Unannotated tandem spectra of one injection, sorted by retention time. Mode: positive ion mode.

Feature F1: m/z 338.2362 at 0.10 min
59.0617 | 100%; 60.0638 | 15%; 60.0816 | 26%; 149.0213 | 7%; 255.1396 | 6%; 256.9590 | 6%; 279.1519 | 6%; 280.0915 | 5%; 280.1674 | 3%; 296.1901 | 4%; 303.1826 | 3%; 303.2334 | 3%; 321.1996 | 3%; 321.2578 | 4%

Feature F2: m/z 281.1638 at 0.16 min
84.0804 | 1%; 121.0265 | 4%; 122.0300 | 3%; 123.0308 | 3%; 127.0851 | 1%; 149.0206 | 52%; 150.0239 | 77%; 151.0251 | 100%; 198.0837 | 1%; 205.0818 | 4%; 206.0857 | 7%; 207.0884 | 18%; 239.1457 | 2%; 281.1610 | 36%

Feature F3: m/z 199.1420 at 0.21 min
54.9875 | 7%; 57.9354 | 9%; 97.9895 | 9%; 98.9594 | 22%; 98.9735 | 100%; 113.9832 | 8%; 116.9459 | 17%; 139.9987 | 19%; 157.0945 | 21%; 157.9716 | 97%; 158.0096 | 69%; 180.9755 | 7%; 181.1150 | 11%; 199.1398 | 90%

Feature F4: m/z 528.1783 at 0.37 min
112.8949 | 100%; 114.8923 | 59%; 234.9164 | 16%; 244.7873 | 20%; 246.7821 | 31%; 262.7542 | 23%; 276.9010 | 31%; 292.8751 | 18%; 320.7160 | 62%; 322.7099 | 30%; 332.8934 | 19%; 336.6927 | 21%; 353.1145 | 19%; 394.6517 | 16%

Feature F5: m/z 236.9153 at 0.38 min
96.9206 | 5%; 98.9753 | 1%; 136.9389 | 50%; 137.9417 | 1%; 138.9374 | 100%; 176.8762 | 2%; 236.9146 | 41%

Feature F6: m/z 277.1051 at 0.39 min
96.9216 | 1%; 112.8949 | 96%; 136.9385 | 7%; 277.1047 | 100%

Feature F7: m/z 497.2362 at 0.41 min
136.9390 | 23%; 218.9423 | 20%; 234.9161 | 11%; 300.9469 | 7%; 316.9205 | 23%; 317.1143 | 1%; 332.8957 | 5%; 398.9227 | 8%; 414.8977 | 2%; 497.2354 | 100%

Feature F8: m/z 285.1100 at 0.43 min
104.9931 | 3%; 112.8946 | 3%; 120.9659 | 50%; 136.9394 | 3%; 186.9947 | 5%; 201.1198 | 3%; 202.9694 | 94%; 207.1464 | 3%; 225.1433 | 2%; 249.1504 | 2%; 249.1857 | 3%; 267.2011 | 3%; 268.1976 | 2%; 285.1090 | 100%

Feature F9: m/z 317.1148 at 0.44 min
136.9397 | 81%; 196.9527 | 1%; 218.9422 | 44%; 234.9163 | 19%; 299.2006 | 4%; 317.1151 | 100%

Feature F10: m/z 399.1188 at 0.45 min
120.9659 | 3%; 136.9392 | 36%; 199.0776 | 2%; 218.9421 | 26%; 234.9162 | 9%; 300.9456 | 35%; 301.1447 | 3%; 316.9218 | 21%; 317.1154 | 100%; 328.2238 | 3%; 328.2380 | 4%; 346.2461 | 9%; 364.2577 | 4%; 381.3027 | 2%

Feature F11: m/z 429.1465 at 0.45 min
136.9359 | 1%; 166.9488 | 1%; 218.9377 | 1%; 285.0152 | 1%; 299.0832 | 1%; 330.9644 | 2%; 331.0731 | 2%; 331.1565 | 1%; 346.9356 | 1%; 346.9671 | 1%; 347.1395 | 1%; 355.1531 | 1%; 411.1354 | 5%; 429.1454 | 100%

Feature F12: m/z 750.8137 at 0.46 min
176.8715 | 6%; 364.1855 | 5%; 365.1054 | 5%; 365.1636 | 20%; 365.1958 | 10%; 409.1582 | 9%; 425.1373 | 100%; 425.2007 | 5%; 426.1426 | 15%; 427.1354 | 18%; 457.1514 | 5%; 565.5014 | 6%; 688.7792 | 6%; 707.0419 | 6%

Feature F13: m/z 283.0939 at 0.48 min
57.0716 | 5%; 114.9621 | 11%; 119.0489 | 7%; 123.1151 | 6%; 209.1452 | 5%; 211.1391 | 6%; 233.1512 | 5%; 237.1509 | 9%; 239.1748 | 17%; 247.1603 | 9%; 255.1048 | 8%; 265.1428 | 6%; 265.1774 | 14%; 283.0936 | 100%

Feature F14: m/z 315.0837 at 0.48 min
59.0627 | 10%; 88.1144 | 4%; 176.8730 | 3%; 227.1155 | 3%; 233.0503 | 5%; 265.1781 | 3%; 280.2106 | 3%; 297.1882 | 3%; 297.2087 | 4%; 297.2346 | 3%; 298.1185 | 4%; 298.1769 | 8%; 298.2003 | 4%; 315.0830 | 100%

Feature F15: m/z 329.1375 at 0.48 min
59.0626 | 12%; 98.9823 | 6%; 157.1017 | 5%; 174.9915 | 6%; 210.1178 | 6%; 250.9959 | 4%; 252.9989 | 9%; 269.1391 | 7%; 270.1492 | 5%; 285.0078 | 6%; 294.1735 | 4%; 294.2149 | 5%; 312.1748 | 4%; 329.1370 | 100%

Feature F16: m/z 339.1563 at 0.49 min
59.0613 | 3%; 98.9775 | 5%; 158.9950 | 6%; 219.0179 | 5%; 232.8442 | 3%; 237.1075 | 4%; 256.1688 | 3%; 256.9601 | 3%; 257.1056 | 6%; 278.9546 | 6%; 279.1168 | 3%; 279.1929 | 3%; 294.9551 | 5%; 339.1564 | 100%

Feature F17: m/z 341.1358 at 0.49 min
59.0613 | 5%; 152.0612 | 3%; 176.8763 | 3%; 227.1506 | 3%; 236.9575 | 2%; 253.0843 | 3%; 305.2172 | 3%; 306.1700 | 3%; 323.1943 | 4%; 323.2408 | 5%; 324.1375 | 3%; 324.1713 | 3%; 324.2148 | 4%; 341.1408 | 100%

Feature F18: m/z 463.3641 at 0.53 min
88.1127 | 60%; 376.2598 | 12%; 463.3636 | 100%

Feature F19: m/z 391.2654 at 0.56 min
57.0712 | 2%; 71.0898 | 2%; 113.1348 | 2%; 149.0219 | 58%; 167.0321 | 8%; 279.1603 | 11%; 290.1756 | 2%; 291.1756 | 3%; 300.1730 | 3%; 356.2195 | 3%; 356.2463 | 2%; 374.2458 | 100%; 376.2601 | 5%; 376.2737 | 2%

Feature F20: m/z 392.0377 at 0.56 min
88.1146 | 8%; 149.0225 | 38%; 150.0233 | 20%; 165.0891 | 6%; 167.0288 | 7%; 247.1555 | 11%; 292.1975 | 7%; 293.1706 | 7%; 343.2184 | 20%; 343.2454 | 6%; 374.2554 | 8%; 375.1811 | 12%; 375.2473 | 70%; 376.2580 | 100%

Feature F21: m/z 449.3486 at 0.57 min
74.0967 | 14%; 376.2589 | 11%; 449.3473 | 100%

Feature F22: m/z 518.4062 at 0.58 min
103.0856 | 3%; 104.0980 | 4%; 132.1110 | 7%; 143.1159 | 43%; 143.1528 | 100%; 381.2997 | 3%; 415.2007 | 3%; 437.1992 | 5%; 483.3102 | 5%; 483.3419 | 5%; 483.3953 | 4%; 500.2728 | 7%; 501.2596 | 4%; 501.3860 | 3%

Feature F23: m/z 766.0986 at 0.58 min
374.2393 | 46%; 376.2455 | 24%; 376.2622 | 62%; 376.2737 | 24%; 377.2535 | 16%; 393.2838 | 69%; 398.2491 | 54%; 414.2145 | 25%; 425.1330 | 30%; 437.1874 | 17%; 453.1721 | 71%; 454.1697 | 77%; 704.0712 | 17%; 749.4949 | 100%

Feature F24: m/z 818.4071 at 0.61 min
105.0695 | 2%; 119.0839 | 10%; 135.0799 | 3%; 267.1196 | 3%; 281.1329 | 3%; 387.1822 | 28%; 397.2039 | 3%; 404.2073 | 16%; 414.2230 | 2%; 415.2108 | 100%; 432.2368 | 58%; 454.1726 | 2%; 633.5616 | 3%; 818.4073 | 36%

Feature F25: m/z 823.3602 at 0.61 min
376.2513 | 1%; 409.1636 | 28%; 414.2131 | 2%; 434.3117 | 3%; 437.1948 | 100%; 447.3236 | 1%; 448.3301 | 5%; 823.3716 | 30%

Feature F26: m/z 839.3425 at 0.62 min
88.1124 | 3%; 425.1371 | 20%; 453.1685 | 66%; 463.3652 | 82%; 464.3691 | 100%; 654.5558 | 1%; 839.3431 | 14%

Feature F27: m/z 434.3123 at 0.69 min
59.0627 | 14%; 119.0854 | 4%; 120.0889 | 2%; 121.0914 | 1%; 135.0788 | 1%; 136.0824 | 1%; 283.1436 | 1%; 374.2510 | 1%; 376.2615 | 2%; 417.2160 | 15%; 434.3126 | 100%

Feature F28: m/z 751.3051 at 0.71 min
337.1068 | 2%; 376.2596 | 100%; 437.1933 | 20%; 751.3060 | 4%

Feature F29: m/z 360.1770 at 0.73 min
105.0342 | 18%; 163.0745 | 100%; 221.0964 | 5%; 230.2473 | 10%; 293.2095 | 8%; 297.2386 | 5%; 301.1414 | 18%; 311.2181 | 5%; 325.1964 | 5%; 325.2334 | 13%; 325.2684 | 8%; 343.1551 | 24%; 343.2151 | 16%; 343.2457 | 9%

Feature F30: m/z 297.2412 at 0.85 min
121.0299 | 4%; 121.1025 | 3%; 122.0337 | 3%; 135.1173 | 3%; 149.0224 | 100%; 150.0250 | 95%; 183.1334 | 4%; 196.1103 | 3%; 205.0851 | 8%; 206.0895 | 25%; 243.2115 | 3%; 279.2289 | 16%; 280.1629 | 31%; 297.2420 | 23%

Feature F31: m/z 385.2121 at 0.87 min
59.0622 | 12%; 88.1117 | 3%; 98.9760 | 1%; 303.1405 | 1%; 322.3216 | 1%; 325.1536 | 2%; 325.1668 | 6%; 335.2554 | 2%; 367.1895 | 18%; 368.2304 | 2%; 368.2832 | 1%; 368.3003 | 2%; 368.3978 | 2%; 385.2124 | 100%

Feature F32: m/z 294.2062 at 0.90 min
57.0705 | 3%; 133.1017 | 4%; 137.0592 | 5%; 151.0952 | 6%; 159.0769 | 2%; 161.0948 | 50%; 165.0524 | 14%; 175.1112 | 10%; 179.1029 | 7%; 203.1058 | 32%; 221.1162 | 100%; 277.1787 | 33%; 277.2360 | 6%; 294.2082 | 57%

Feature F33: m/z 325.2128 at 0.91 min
88.1113 | 4%; 123.1163 | 4%; 131.0817 | 5%; 145.0973 | 5%; 153.0576 | 7%; 169.0996 | 5%; 231.2542 | 5%; 279.1677 | 5%; 280.1601 | 7%; 280.2020 | 5%; 293.2054 | 8%; 307.2206 | 7%; 307.2728 | 4%; 325.2175 | 100%

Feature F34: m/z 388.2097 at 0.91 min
88.1132 | 7%; 111.0427 | 7%; 129.0537 | 16%; 163.0753 | 7%; 241.1837 | 7%; 259.1924 | 16%; 321.2391 | 26%; 339.2192 | 7%; 343.1474 | 7%; 353.2360 | 8%; 353.2755 | 20%; 371.2372 | 22%; 371.3159 | 31%; 388.2145 | 100%

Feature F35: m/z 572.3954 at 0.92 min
149.0202 | 4%; 205.0833 | 2%; 221.1146 | 3%; 230.2466 | 100%; 274.2725 | 11%; 279.1570 | 13%; 293.2145 | 2%; 294.1963 | 3%; 294.2127 | 14%; 383.2406 | 6%; 431.2286 | 7%; 513.2260 | 4%; 555.4233 | 2%; 572.3989 | 40%

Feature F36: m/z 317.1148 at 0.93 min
102.0903 | 4%; 120.1027 | 6%; 250.1857 | 8%; 254.2590 | 4%; 256.2659 | 4%; 256.9646 | 19%; 264.2366 | 6%; 273.2937 | 4%; 281.2551 | 7%; 282.2101 | 4%; 282.2463 | 49%; 300.2286 | 8%; 300.2625 | 24%; 317.1138 | 100%

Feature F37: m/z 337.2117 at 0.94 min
59.0624 | 82%; 101.0242 | 2%; 151.1072 | 2%; 216.9464 | 5%; 254.1125 | 3%; 254.1546 | 6%; 263.1758 | 2%; 278.2422 | 3%; 279.0896 | 6%; 296.0353 | 2%; 319.2288 | 3%; 319.2628 | 3%; 320.2899 | 2%; 337.2153 | 100%

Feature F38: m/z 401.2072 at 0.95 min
59.0619 | 69%; 88.1126 | 33%; 89.1147 | 8%; 313.1300 | 3%; 334.2513 | 2%; 335.1374 | 4%; 341.0949 | 3%; 341.1062 | 2%; 348.3221 | 2%; 366.3178 | 3%; 383.3114 | 7%; 384.2681 | 2%; 384.3124 | 3%; 401.2059 | 100%

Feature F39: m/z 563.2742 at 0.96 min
59.0618 | 9%; 115.0380 | 1%; 251.1211 | 2%; 274.2700 | 3%; 275.3001 | 1%; 283.1881 | 2%; 285.1657 | 5%; 332.9641 | 2%; 340.2782 | 1%; 400.2781 | 3%; 545.2176 | 2%; 545.3181 | 4%; 546.3304 | 3%; 563.2739 | 100%

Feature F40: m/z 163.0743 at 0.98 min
50.0186 | 1%; 51.0223 | 1%; 51.0284 | 1%; 77.0391 | 39%; 79.0544 | 1%; 103.0947 | 3%; 105.0333 | 81%; 163.0733 | 100%

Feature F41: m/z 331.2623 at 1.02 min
91.0542 | 49%; 92.0577 | 29%; 105.0695 | 2%; 119.0853 | 2%; 131.0841 | 3%; 149.0221 | 69%; 150.0261 | 47%; 205.0836 | 18%; 206.0899 | 29%; 240.0723 | 6%; 285.2247 | 3%; 313.2545 | 6%; 314.1463 | 100%; 331.2631 | 73%

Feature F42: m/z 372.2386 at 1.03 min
59.0632 | 31%; 60.0833 | 10%; 264.1674 | 34%; 269.2642 | 31%; 280.1934 | 11%; 282.2096 | 25%; 310.1979 | 8%; 312.2213 | 100%; 319.2637 | 24%; 323.2587 | 12%; 337.2709 | 22%; 354.2384 | 17%; 355.1087 | 23%; 355.2555 | 19%

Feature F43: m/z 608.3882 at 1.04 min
91.0542 | 3%; 149.0236 | 9%; 205.0865 | 10%; 239.0689 | 1%; 274.2712 | 2%; 279.1637 | 5%; 296.2561 | 100%; 313.1435 | 31%; 330.1706 | 6%; 335.1259 | 38%; 591.3759 | 1%; 608.3929 | 23%

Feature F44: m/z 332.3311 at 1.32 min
58.0677 | 5%; 65.0402 | 1%; 91.0551 | 14%; 240.2679 | 40%; 332.3300 | 100%

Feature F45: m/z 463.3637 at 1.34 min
59.0664 | 1%; 88.1120 | 15%; 89.0633 | 1%; 133.0846 | 1%; 332.3232 | 2%; 362.2200 | 2%; 376.2697 | 1%; 382.2680 | 1%; 403.2369 | 1%; 428.2856 | 1%; 446.3422 | 4%; 454.8277 | 2%; 454.8371 | 1%; 463.3633 | 100%

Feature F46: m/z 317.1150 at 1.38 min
59.0621 | 3%; 196.9531 | 3%; 214.9503 | 2%; 230.2531 | 2%; 241.1431 | 2%; 246.2288 | 5%; 254.2410 | 2%; 256.9645 | 15%; 263.2254 | 1%; 282.2520 | 7%; 300.2170 | 2%; 300.2310 | 2%; 300.2646 | 4%; 317.1145 | 100%

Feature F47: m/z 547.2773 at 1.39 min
59.0630 | 7%; 89.0577 | 3%; 119.0883 | 3%; 177.1151 | 5%; 184.0700 | 12%; 383.1305 | 4%; 403.2362 | 7%; 404.2340 | 10%; 442.3220 | 5%; 486.2205 | 4%; 530.1927 | 12%; 530.2649 | 4%; 530.3762 | 49%; 547.2778 | 100%

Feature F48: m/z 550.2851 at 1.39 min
119.0865 | 5%; 164.0066 | 4%; 184.0762 | 2%; 272.2907 | 7%; 387.2880 | 2%; 409.2778 | 2%; 409.2979 | 3%; 489.2175 | 3%; 492.3333 | 2%; 507.2481 | 20%; 533.2213 | 2%; 533.2546 | 21%; 533.2867 | 5%; 550.2927 | 100%

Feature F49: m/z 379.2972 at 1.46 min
100.1127 | 8%; 101.1059 | 12%; 157.0991 | 11%; 195.1186 | 9%; 209.1299 | 9%; 214.9544 | 20%; 221.1295 | 9%; 223.1452 | 11%; 232.0757 | 36%; 250.0871 | 44%; 258.9560 | 10%; 318.9878 | 9%; 361.2890 | 100%; 362.2193 | 18%

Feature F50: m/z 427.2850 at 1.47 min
59.0616 | 11%; 88.1144 | 4%; 183.1259 | 3%; 267.1675 | 7%; 326.1972 | 4%; 344.9868 | 6%; 349.2133 | 5%; 374.3070 | 5%; 383.1740 | 6%; 391.3658 | 3%; 409.2639 | 7%; 409.3302 | 4%; 410.3075 | 4%; 427.2906 | 100%

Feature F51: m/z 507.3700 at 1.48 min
59.0629 | 4%; 105.0705 | 13%; 106.0755 | 4%; 119.0457 | 4%; 184.0683 | 4%; 249.1178 | 8%; 250.1138 | 8%; 366.2720 | 21%; 370.1699 | 13%; 425.1614 | 4%; 425.2126 | 8%; 478.3305 | 4%; 490.2301 | 100%; 496.3328 | 4%

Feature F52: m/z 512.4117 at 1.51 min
89.0594 | 3%; 133.0866 | 8%; 149.0276 | 1%; 177.1111 | 4%; 184.0757 | 2%; 239.1473 | 5%; 283.1807 | 2%; 294.1883 | 1%; 327.2014 | 36%; 327.3015 | 1%; 340.2800 | 3%; 495.3914 | 13%; 495.4155 | 1%; 512.4154 | 100%

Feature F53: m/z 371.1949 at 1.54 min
59.0623 | 91%; 71.0867 | 10%; 121.0656 | 15%; 122.0686 | 9%; 165.0929 | 11%; 166.0913 | 18%; 227.1283 | 66%; 228.1324 | 74%; 282.2861 | 14%; 321.2920 | 9%; 336.2836 | 10%; 354.2769 | 36%; 354.3497 | 8%; 371.1992 | 100%

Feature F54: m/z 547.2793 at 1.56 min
59.0633 | 17%; 184.0730 | 31%; 185.0692 | 19%; 292.2303 | 7%; 367.1947 | 9%; 488.2623 | 27%; 512.3851 | 7%; 518.3218 | 18%; 529.3755 | 13%; 530.1949 | 9%; 530.3480 | 7%; 530.3725 | 18%; 530.3842 | 10%; 547.2773 | 100%

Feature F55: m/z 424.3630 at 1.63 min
88.1220 | 10%; 89.0609 | 12%; 133.0827 | 16%; 149.0226 | 20%; 177.1096 | 6%; 239.1472 | 94%; 252.2650 | 23%; 270.2747 | 28%; 389.3028 | 12%; 406.2408 | 13%; 406.2747 | 15%; 406.3219 | 11%; 407.3409 | 63%; 424.3575 | 100%

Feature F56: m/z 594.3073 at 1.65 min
104.1067 | 4%; 184.0723 | 30%; 299.2532 | 2%; 316.1858 | 2%; 389.3048 | 2%; 411.2999 | 2%; 419.1831 | 3%; 431.1897 | 5%; 453.3311 | 3%; 475.2249 | 3%; 478.2540 | 11%; 534.2911 | 12%; 535.2758 | 10%; 594.3066 | 100%

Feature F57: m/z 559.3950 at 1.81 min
59.0618 | 8%; 197.1419 | 1%; 292.1719 | 2%; 301.1377 | 3%; 359.3100 | 2%; 417.2961 | 2%; 417.3081 | 2%; 418.3022 | 65%; 439.1752 | 5%; 501.1841 | 4%; 501.3357 | 6%; 525.8859 | 2%; 557.6071 | 2%; 559.3962 | 100%

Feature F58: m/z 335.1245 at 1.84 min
84.0814 | 1%; 149.0215 | 1%; 169.0794 | 1%; 236.1405 | 1%; 240.1022 | 1%; 253.0375 | 1%; 256.9633 | 1%; 275.1637 | 1%; 275.2433 | 1%; 317.2537 | 1%; 318.2588 | 1%; 318.2852 | 1%; 335.1263 | 100%

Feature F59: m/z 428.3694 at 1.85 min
59.0635 | 4%; 88.1117 | 5%; 271.1524 | 10%; 309.2801 | 49%; 375.3210 | 8%; 375.3350 | 6%; 379.2906 | 5%; 393.2350 | 10%; 393.3270 | 10%; 410.2928 | 7%; 411.1716 | 6%; 411.2856 | 5%; 411.3043 | 26%; 428.3718 | 100%

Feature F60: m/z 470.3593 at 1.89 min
113.0596 | 4%; 188.1081 | 1%; 226.1240 | 2%; 247.1307 | 2%; 392.3008 | 12%; 410.3039 | 47%; 435.3448 | 3%; 435.3658 | 2%; 438.2936 | 5%; 452.3560 | 2%; 453.2157 | 2%; 453.2370 | 2%; 453.3812 | 3%; 470.3624 | 100%

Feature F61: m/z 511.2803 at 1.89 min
86.0963 | 3%; 104.1071 | 20%; 105.1101 | 6%; 124.9989 | 5%; 184.0724 | 100%; 185.0755 | 28%; 258.1090 | 2%; 328.2907 | 6%; 434.2766 | 3%; 493.3486 | 55%; 509.7334 | 4%

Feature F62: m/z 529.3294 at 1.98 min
59.0625 | 2%; 104.1076 | 6%; 327.2878 | 2%; 409.2601 | 5%; 433.2621 | 2%; 445.2067 | 3%; 469.2874 | 3%; 485.1855 | 3%; 492.2835 | 2%; 492.3442 | 10%; 499.7928 | 4%; 511.3492 | 2%; 512.3795 | 2%; 529.3292 | 100%

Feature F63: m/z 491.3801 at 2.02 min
59.0625 | 10%; 323.0933 | 2%; 328.2882 | 3%; 360.3623 | 4%; 375.2319 | 3%; 379.1659 | 6%; 391.2414 | 3%; 395.4043 | 4%; 435.2282 | 10%; 448.2368 | 4%; 448.2557 | 4%; 456.3444 | 4%; 473.3716 | 3%; 491.3752 | 100%

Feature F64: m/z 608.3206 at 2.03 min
104.1077 | 3%; 149.0228 | 5%; 184.0708 | 5%; 205.0827 | 5%; 313.1412 | 18%; 330.1639 | 3%; 330.1844 | 2%; 433.2023 | 3%; 489.2353 | 2%; 492.2747 | 3%; 492.3013 | 2%; 548.2983 | 8%; 591.4498 | 2%; 608.3254 | 100%

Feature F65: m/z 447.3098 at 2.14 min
59.0622 | 3%; 95.0850 | 8%; 109.0978 | 3%; 123.1201 | 3%; 163.1449 | 3%; 191.1051 | 3%; 207.2120 | 7%; 303.2315 | 100%; 321.2468 | 27%; 374.3123 | 8%; 429.2902 | 3%; 430.3038 | 13%; 430.3339 | 3%; 447.3158 | 89%

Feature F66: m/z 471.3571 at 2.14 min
59.0624 | 17%; 113.0618 | 3%; 310.1544 | 3%; 310.1729 | 6%; 345.2292 | 5%; 371.2660 | 2%; 411.2112 | 3%; 411.2455 | 2%; 411.2827 | 5%; 453.3442 | 3%; 454.2281 | 2%; 454.3545 | 4%; 454.3725 | 5%; 471.3604 | 100%

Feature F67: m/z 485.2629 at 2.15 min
59.0599 | 2%; 59.0660 | 1%; 88.1080 | 1%; 280.1565 | 2%; 324.3163 | 2%; 325.2190 | 5%; 399.3345 | 3%; 400.3322 | 2%; 423.2604 | 2%; 436.3588 | 3%; 450.3545 | 2%; 450.3979 | 1%; 453.3171 | 3%; 485.2668 | 100%

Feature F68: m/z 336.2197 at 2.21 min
253.1252 | 2%; 294.2581 | 2%; 295.1936 | 100%; 313.2005 | 2%

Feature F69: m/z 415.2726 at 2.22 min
295.1945 | 100%; 296.1963 | 1%; 313.2046 | 2%; 355.2155 | 21%; 379.3003 | 2%; 397.3090 | 3%

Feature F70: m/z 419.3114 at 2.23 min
59.0632 | 10%; 149.0245 | 23%; 295.1971 | 19%; 296.1892 | 12%; 299.1848 | 100%; 301.2115 | 13%; 336.1595 | 10%; 359.1901 | 10%; 359.2134 | 11%; 359.2440 | 10%; 378.2016 | 32%; 401.2954 | 12%; 401.3180 | 20%; 401.3451 | 14%

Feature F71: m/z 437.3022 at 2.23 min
261.0468 | 1%; 295.1950 | 55%; 313.2062 | 1%; 336.2205 | 8%; 355.2147 | 8%; 377.1296 | 4%; 377.1965 | 41%; 377.3175 | 1%; 378.2142 | 1%; 396.1744 | 1%; 396.2296 | 1%; 396.2723 | 3%; 419.2914 | 1%; 437.3018 | 100%

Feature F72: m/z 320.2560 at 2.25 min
95.0855 | 6%; 102.1276 | 2%; 163.0697 | 2%; 165.1018 | 3%; 191.0989 | 3%; 237.1312 | 3%; 279.2285 | 9%; 285.1411 | 2%; 285.1678 | 6%; 302.2492 | 32%; 303.1051 | 3%; 303.2299 | 56%; 303.2823 | 7%; 320.2548 | 100%

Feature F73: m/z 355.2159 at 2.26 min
295.1938 | 100%; 296.1919 | 1%; 355.2174 | 12%

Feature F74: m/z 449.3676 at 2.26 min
59.0622 | 10%; 126.0566 | 2%; 305.2332 | 2%; 324.3311 | 2%; 346.3083 | 4%; 376.3219 | 3%; 389.2202 | 2%; 391.3627 | 6%; 396.3125 | 2%; 413.2967 | 2%; 414.3081 | 6%; 432.3157 | 4%; 432.3387 | 2%; 449.3688 | 100%

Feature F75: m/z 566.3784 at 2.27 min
124.9989 | 2%; 184.0716 | 23%; 310.1656 | 5%; 425.3229 | 7%; 431.0694 | 2%; 470.3049 | 4%; 471.1122 | 3%; 486.3577 | 3%; 508.2823 | 1%; 508.4080 | 2%; 549.1499 | 11%; 549.1743 | 3%; 564.5692 | 2%; 566.3755 | 100%

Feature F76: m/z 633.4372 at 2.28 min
261.0455 | 2%; 295.1943 | 2%; 377.1236 | 3%; 377.1976 | 6%; 551.4282 | 3%; 573.3479 | 11%; 573.4157 | 100%; 574.4157 | 1%; 633.4373 | 34%

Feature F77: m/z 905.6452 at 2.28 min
649.4041 | 19%; 845.6249 | 100%; 846.6222 | 2%; 847.5551 | 1%; 905.6459 | 7%

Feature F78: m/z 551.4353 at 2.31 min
59.0669 | 3%; 149.0183 | 3%; 184.0758 | 10%; 205.0826 | 4%; 279.1472 | 4%; 279.1659 | 2%; 295.1946 | 100%; 343.2335 | 2%; 379.2838 | 2%; 469.2954 | 12%; 491.2723 | 2%; 491.3380 | 2%; 534.2741 | 2%; 551.4313 | 95%

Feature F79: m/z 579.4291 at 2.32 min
300.2918 | 2%; 301.1408 | 100%; 301.2091 | 17%; 579.4342 | 15%

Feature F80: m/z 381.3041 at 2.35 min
102.1274 | 31%; 103.1304 | 13%; 157.1039 | 4%; 195.1203 | 6%; 209.1305 | 7%; 211.1489 | 3%; 223.1441 | 4%; 251.0416 | 4%; 252.0490 | 5%; 260.9563 | 3%; 321.2115 | 25%; 363.3040 | 56%; 364.3125 | 3%; 381.3015 | 100%

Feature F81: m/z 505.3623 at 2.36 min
59.0624 | 13%; 239.1073 | 1%; 342.3096 | 2%; 443.2389 | 1%; 444.2507 | 2%; 461.2631 | 2%; 462.2680 | 13%; 470.3580 | 1%; 505.3621 | 100%

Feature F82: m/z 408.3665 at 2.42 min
89.0614 | 12%; 133.0846 | 11%; 149.0229 | 100%; 167.0303 | 15%; 195.1215 | 66%; 221.1753 | 30%; 250.1775 | 65%; 251.0443 | 22%; 266.1798 | 12%; 321.2014 | 11%; 362.3057 | 16%; 391.1782 | 11%; 391.2843 | 54%; 391.3416 | 92%

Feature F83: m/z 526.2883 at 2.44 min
104.1095 | 2%; 167.9769 | 2%; 184.0713 | 5%; 185.0748 | 2%; 186.0769 | 2%; 312.3158 | 1%; 327.1955 | 2%; 341.2997 | 3%; 421.2609 | 3%; 465.2374 | 45%; 508.3497 | 2%; 508.3756 | 4%; 509.4018 | 2%; 526.2886 | 100%

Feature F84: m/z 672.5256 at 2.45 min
133.0832 | 19%; 184.0726 | 37%; 301.1322 | 26%; 330.3387 | 22%; 393.3032 | 31%; 394.2929 | 26%; 489.3509 | 36%; 611.2483 | 21%; 613.3403 | 19%; 613.3525 | 18%; 613.3647 | 25%; 637.4532 | 51%; 655.4681 | 24%; 655.4948 | 100%

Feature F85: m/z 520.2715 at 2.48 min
160.0692 | 4%; 309.2822 | 3%; 382.2963 | 3%; 383.3116 | 7%; 443.3277 | 3%; 459.2196 | 34%; 460.2416 | 3%; 476.3590 | 4%; 476.3868 | 17%; 479.2057 | 7%; 485.3727 | 6%; 503.3179 | 9%; 503.3996 | 4%; 520.2764 | 100%

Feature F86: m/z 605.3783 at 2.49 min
59.0607 | 5%; 301.1409 | 62%; 321.2113 | 4%; 327.2282 | 100%; 381.2863 | 6%; 459.2154 | 9%; 468.2258 | 7%; 542.2379 | 5%; 543.2449 | 12%; 543.2622 | 16%; 544.1813 | 12%; 544.2038 | 27%; 561.2447 | 4%; 605.3723 | 63%

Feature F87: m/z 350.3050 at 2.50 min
71.0874 | 2%; 89.0618 | 4%; 151.0945 | 13%; 224.1371 | 2%; 225.1102 | 2%; 227.1961 | 3%; 255.9049 | 2%; 267.1733 | 2%; 292.1511 | 6%; 315.2825 | 7%; 331.9495 | 4%; 333.2863 | 19%; 333.3065 | 3%; 350.3058 | 100%

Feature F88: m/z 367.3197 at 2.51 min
59.0613 | 1%; 88.1129 | 100%; 89.0766 | 1%; 89.1165 | 30%; 149.0302 | 1%; 266.1868 | 2%; 279.1712 | 2%; 280.1028 | 8%; 301.1391 | 6%; 307.2478 | 2%; 322.3117 | 5%; 331.3071 | 3%; 335.3002 | 2%; 349.3167 | 4%

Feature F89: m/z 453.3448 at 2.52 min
59.0615 | 100%; 133.0881 | 19%; 239.1477 | 76%; 240.1469 | 79%; 401.0078 | 17%; 411.2173 | 22%; 417.3333 | 28%; 418.3293 | 17%; 435.2940 | 78%; 435.3726 | 35%; 435.3979 | 17%; 436.3312 | 17%; 436.3616 | 99%; 436.3796 | 59%

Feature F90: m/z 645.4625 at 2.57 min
89.0602 | 2%; 133.0844 | 3%; 177.1106 | 3%; 265.1638 | 1%; 367.2303 | 1%; 367.2537 | 2%; 460.2794 | 2%; 482.3902 | 2%; 504.3747 | 2%; 585.3589 | 2%; 628.4584 | 2%; 636.9562 | 8%; 637.4498 | 3%; 645.4694 | 100%

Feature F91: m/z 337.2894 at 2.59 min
59.0625 | 100%; 254.1517 | 2%; 279.0938 | 3%; 319.2689 | 1%; 337.2892 | 61%

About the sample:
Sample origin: Mus musculus
Genotype: RAGE knockout
Treatment: BSA (control)
Method: QTOF positive mode
Material: macrophages
Data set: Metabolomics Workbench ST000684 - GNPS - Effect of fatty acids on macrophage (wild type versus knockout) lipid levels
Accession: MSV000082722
